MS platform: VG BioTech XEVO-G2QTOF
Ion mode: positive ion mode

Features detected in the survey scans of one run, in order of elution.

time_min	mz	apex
5.82	130.966	2.8e2
5.82	550.239	2.0e2
5.82	481.228	1.7e2
5.82	209.153	1.7e2
5.83	190.958	1.8e2
5.83	112.024	1.4e2
5.84	405.243	1.5e2
5.84	223.989	1.3e2
5.85	504.207	1.8e2
5.85	143.041	1.3e2
5.85	110.016	1.3e2
5.85	153.089	2.0e2
5.85	451.252	1.4e2
5.88	745.136	3.0e2
5.88	207.141	1.3e2
5.88	89.506	1.3e2
5.88	135.116	1.2e2
5.90	1040.385	2.1e2
5.90	239.165	1.8e2
5.91	1021.389	4.1e2
5.91	591.155	3.1e2
5.91	493.184	2.8e2
5.91	793.114	2.4e2
5.91	721.116	1.9e2
5.91	1219.312	1.8e2
5.91	570.234	1.5e2
5.91	745.111	1.4e2
5.91	510.187	1.4e2
5.91	211.137	1.3e2
5.91	704.112	1.2e2
5.93	459.161	3.6e2
5.93	748.139	2.6e2
5.93	555.263	2.4e2
5.93	793.086	1.3e2
5.93	746.127	1.3e2
5.95	153.127	2.1e2
5.96	318.678	1.4e2
5.97	169.978	3.6e2
5.97	747.109	1.9e2
5.97	223.986	1.8e2
5.98	600.295	3.7e2
5.98	600.305	3.4e2
5.98	163.035	1.9e2
5.99	171.150	2.0e2
5.99	128.954	1.7e2
5.99	171.993	1.7e2
5.99	139.986	1.2e2
6.02	361.114	2.6e2
6.02	607.200	2.2e2
6.02	355.112	2.1e2
6.02	436.265	1.9e2
6.04	471.277	3.0e2
6.04	169.975	2.0e2
6.04	454.263	1.7e2
6.04	171.138	1.7e2
6.04	111.523	1.5e2
6.04	497.218	1.5e2
6.04	147.930	1.4e2
6.05	1079.402	1.3e2
6.07	184.987	2.9e2
6.07	564.185	1.7e2
6.07	139.114	1.7e2
6.07	169.124	1.6e2
6.07	127.037	1.2e2
6.08	211.135	3.4e2
6.08	154.989	2.2e2
6.08	526.213	1.5e2
6.09	564.206	3.8e2
6.09	211.132	3.7e2
6.09	158.003	3.4e2
6.09	130.008	1.8e2
6.09	188.952	1.6e2
6.09	295.223	1.5e2
6.09	133.102	1.4e2
6.10	186.982	1.6e2
6.10	190.961	1.2e2
6.11	622.192	3.7e2
6.11	624.195	3.6e2
6.11	223.991	1.7e2
6.11	102.035	1.2e2
6.11	389.194	1.4e2
6.11	223.996	1.3e2
6.11	91.508	1.3e2
6.11	279.093	1.2e2
6.12	777.378	2.2e2
6.12	111.519	2.0e2
6.12	169.984	1.6e2
6.12	149.928	1.4e2
6.12	569.236	3.2e2
6.12	153.131	1.6e2
6.12	195.994	1.3e2
6.13	186.955	3.2e2
6.13	190.956	1.9e2
6.13	165.126	1.6e2
6.13	113.015	1.5e2
6.16	609.172	3.2e2
6.16	90.504	2.9e2
6.16	163.034	1.6e2
6.16	153.121	1.5e2
6.16	199.989	1.5e2
6.16	89.507	1.2e2
6.17	497.222	2.3e2
6.17	616.297	1.4e2
6.17	143.038	1.3e2
6.17	635.288	2.6e2
6.17	188.956	1.6e2
6.18	102.033	1.4e2
6.18	532.256	1.3e2
6.18	497.209	1.3e2
6.18	190.961	1.2e2
6.19	636.326	2.0e2
6.19	195.990	1.4e2
6.19	128.953	1.3e2
6.19	688.280	1.3e2
6.20	199.987	2.0e2
6.20	171.145	1.7e2
6.20	244.196	1.3e2
6.20	139.988	3.4e2
6.20	169.120	2.2e2
6.20	149.931	1.7e2
6.20	156.988	1.6e2
6.20	184.982	1.9e2
6.20	90.509	1.7e2
6.20	609.172	1.4e2
6.21	130.007	2.2e2
6.21	154.991	2.0e2
6.21	188.961	1.7e2
6.22	546.238	2.6e2
6.22	295.227	2.1e2
6.22	89.508	1.2e2
6.22	90.505	3.1e2
6.22	493.183	2.9e2
6.22	139.990	2.8e2
6.22	113.016	1.3e2
6.23	223.989	1.6e2
6.23	141.981	1.6e2
6.23	183.141	1.4e2
6.23	171.994	1.9e2
6.23	295.234	1.9e2
6.23	149.131	1.2e2
6.24	611.253	1.8e2
6.24	209.157	1.5e2
6.24	182.963	1.2e2
6.24	110.020	3.8e2
6.24	130.968	3.6e2
6.24	90.506	2.0e2
6.24	165.982	2.0e2
6.24	195.995	1.9e2
6.24	253.179	1.7e2
6.24	112.520	1.4e2
6.24	153.128	3.1e2
6.24	609.167	1.6e2
6.24	223.169	1.4e2
6.25	128.950	3.4e2
6.25	109.102	2.2e2
6.25	89.507	1.3e2
6.25	184.985	3.3e2
6.25	186.981	1.7e2
6.25	147.933	1.6e2
6.25	609.178	1.4e2
6.25	623.194	1.3e2
6.26	675.236	2.8e2
6.26	611.247	1.9e2
6.26	355.106	1.4e2
6.26	111.521	3.0e2
6.26	512.193	1.8e2
6.26	153.124	1.7e2
6.26	197.156	1.3e2
6.27	169.120	2.0e2
6.28	130.966	2.7e2
6.28	153.128	2.7e2
6.28	163.039	2.6e2
6.28	113.965	2.2e2
6.28	197.150	2.2e2
6.28	171.137	2.0e2
6.28	156.992	1.4e2
6.29	451.237	1.8e2
6.29	141.983	1.7e2
6.30	186.958	2.7e2
6.30	689.358	2.3e2
6.30	447.317	1.9e2
6.30	149.931	1.7e2
6.30	600.300	1.7e2
6.30	102.032	1.4e2
6.30	745.323	1.4e2
6.30	451.254	2.8e2
6.30	163.043	1.8e2
6.30	295.231	1.8e2
6.33	441.300	2.8e2
6.33	169.123	2.3e2
6.34	171.148	1.8e2
6.34	511.216	1.6e2
6.35	549.168	1.8e2
6.35	223.992	1.6e2
6.35	1091.335	1.6e2
6.35	573.243	1.4e2
6.35	91.503	1.2e2
6.35	115.963	1.4e2
6.35	154.989	1.4e2
6.36	130.965	2.5e2
